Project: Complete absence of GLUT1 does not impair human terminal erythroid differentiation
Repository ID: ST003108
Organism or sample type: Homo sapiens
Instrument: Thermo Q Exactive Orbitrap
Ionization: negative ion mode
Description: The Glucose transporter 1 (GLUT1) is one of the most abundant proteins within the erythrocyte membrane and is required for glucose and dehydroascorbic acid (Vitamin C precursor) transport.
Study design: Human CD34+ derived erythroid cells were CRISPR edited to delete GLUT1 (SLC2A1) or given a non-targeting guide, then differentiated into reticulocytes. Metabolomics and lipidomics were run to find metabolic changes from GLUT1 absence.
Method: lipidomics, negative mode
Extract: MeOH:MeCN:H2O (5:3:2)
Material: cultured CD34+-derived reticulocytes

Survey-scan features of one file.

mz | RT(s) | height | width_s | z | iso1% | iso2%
575.340 | 154 | 5.4e4 | 3 | - | - | -
862.544 | 154 | 4.3e4 | 14 | - | - | -
878.539 | 154 | 2.6e4 | 3 | - | - | -
692.415 | 154 | 2.3e4 | 4 | - | - | -
433.332 | 155 | 1.6e5 | 4 | - | - | -
666.399 | 155 | 1.3e5 | 3 | - | - | -
478.294 | 155 | 1.0e5 | 3 | - | - | -
381.337 | 155 | 9.5e4 | 4 | - | - | -
554.383 | 155 | 8.9e4 | 4 | 1 | 36 | -
852.561 | 155 | 6.6e4 | 5 | - | - | -
734.461 | 155 | 6.3e4 | 4 | - | - | -
413.291 | 155 | 5.6e4 | 3 | - | - | -
634.373 | 155 | 5.2e4 | 4 | - | - | -
725.427 | 155 | 4.6e4 | 3 | - | - | -
421.273 | 155 | 2.9e4 | 4 | - | - | -
762.457 | 155 | 2.2e4 | 4 | - | - | -
267.066 | 155 | 2.0e4 | 4 | - | - | -
908.587 | 155 | 1.5e5 | 7 | 1 | 48 | -
642.359 | 155 | 1.3e5 | 2 | - | - | -
431.317 | 155 | 1.1e5 | 3 | - | - | -
624.389 | 155 | 7.4e4 | 4 | - | - | -
650.367 | 155 | 6.2e4 | 2 | - | - | -
911.551 | 155 | 5.2e4 | 3 | 1 | 53 | -
706.429 | 155 | 3.9e4 | 7 | - | - | -
306.201 | 155 | 3.7e4 | 21 | - | - | -
219.175 | 155 | 3.1e4 | 19 | - | - | -
674.403 | 155 | 3.1e4 | 12 | - | - | -
228.124 | 155 | 2.5e4 | 68 | - | - | -
846.514 | 155 | 2.5e4 | 6 | - | - | -
166.086 | 156 | 1.6e5 | 187 | - | - | -
680.416 | 156 | 1.4e5 | 4 | - | - | -
759.337 | 156 | 1.3e5 | 2 | - | - | -
437.267 | 156 | 1.2e5 | 3 | - | - | -
596.356 | 156 | 1.2e5 | 4 | - | - | -
906.571 | 156 | 1.0e5 | 10 | 1 | 49 | -
371.066 | 156 | 8.9e4 | 4 | - | - | -
680.353 | 156 | 8.0e4 | 2 | - | - | -
632.395 | 156 | 7.9e4 | 4 | - | - | -
565.365 | 156 | 7.7e4 | 3 | - | - | -
876.524 | 156 | 7.0e4 | 7 | 1 | 47 | -
584.358 | 156 | 6.4e4 | 4 | - | - | -
904.556 | 156 | 6.1e4 | 8 | 1 | 52 | -
560.333 | 156 | 5.5e4 | 7 | - | - | -
948.580 | 156 | 4.9e4 | 6 | - | - | -
223.145 | 156 | 4.2e4 | 104 | - | - | -
730.431 | 156 | 3.8e4 | 9 | - | - | -
138.055 | 156 | 3.8e4 | 82 | - | - | -
844.535 | 156 | 3.6e4 | 7 | - | - | -
949.528 | 156 | 3.5e4 | 6 | - | - | -
748.477 | 156 | 3.4e4 | 9 | - | - | -
588.367 | 156 | 3.4e4 | 5 | - | - | -
744.141 | 156 | 3.2e4 | 42 | - | - | -
170.081 | 156 | 3.1e4 | 11 | - | - | -
902.539 | 156 | 2.5e4 | 6 | - | - | -
198.113 | 156 | 2.3e4 | 16 | - | - | -
145.086 | 156 | 2.2e4 | 67 | - | - | -
450.299 | 157 | 1.5e5 | 4 | - | - | -
301.217 | 157 | 1.3e5 | 4 | - | - | -
888.560 | 157 | 1.1e5 | 17 | 1 | 49 | -
716.401 | 157 | 1.0e5 | 5 | 1 | 54 | -
874.508 | 157 | 8.9e4 | 5 | 1 | 50 | -
485.348 | 157 | 7.6e4 | 4 | - | - | -
750.406 | 157 | 7.2e4 | 4 | - | - | -
746.459 | 157 | 7.0e4 | 5 | - | - | -
808.498 | 157 | 4.5e4 | 5 | - | - | -
878.575 | 157 | 4.2e4 | 14 | - | - | -
732.444 | 157 | 3.9e4 | 5 | - | - | -
590.383 | 157 | 3.5e4 | 6 | - | - | -
187.097 | 157 | 3.4e4 | 67 | - | - | -
148.076 | 157 | 3.3e4 | 102 | - | - | -
863.547 | 157 | 2.4e4 | 7 | - | - | -
231.135 | 157 | 2.0e4 | 68 | - | - | -
819.556 | 157 | 2.0e4 | 5 | - | - | -
608.394 | 158 | 1.5e5 | 6 | 1 | 32 | -
754.488 | 158 | 1.1e5 | 4 | - | - | -
570.343 | 158 | 8.1e4 | 2 | - | - | -
636.388 | 158 | 7.8e4 | 5 | - | - | -
433.317 | 158 | 5.1e4 | 2 | - | - | -
744.445 | 158 | 3.7e4 | 5 | - | - | -
792.504 | 158 | 3.5e4 | 2 | - | - | -
687.410 | 158 | 3.1e4 | 5 | - | - | -
159.102 | 158 | 2.6e4 | 68 | - | - | -
688.413 | 158 | 2.3e4 | 5 | - | - | -
638.404 | 159 | 9.4e4 | 5 | - | - | -
724.478 | 159 | 7.6e4 | 2 | - | - | -
577.376 | 159 | 5.8e4 | 2 | - | - | -
618.378 | 159 | 3.9e4 | 10 | - | - | -
742.431 | 159 | 3.2e4 | 2 | - | - | -
477.304 | 159 | 3.0e4 | 2 | - | - | -
544.327 | 159 | 2.7e4 | 5 | - | - | -
409.311 | 159 | 2.5e4 | 2 | - | - | -
650.404 | 159 | 8.1e4 | 6 | - | - | -
506.325 | 159 | 6.8e4 | 5 | - | - | -
604.362 | 159 | 6.5e4 | 4 | - | - | -
412.343 | 159 | 5.8e4 | 2 | - | - | -
439.307 | 159 | 5.7e4 | 4 | - | - | -
326.307 | 159 | 5.4e4 | 2 | - | - | -
225.149 | 159 | 2.7e4 | 2 | - | - | -
958.602 | 159 | 2.5e4 | 12 | - | - | -
224.027 | 160 | 1.2e5 | 4 | - | - | -
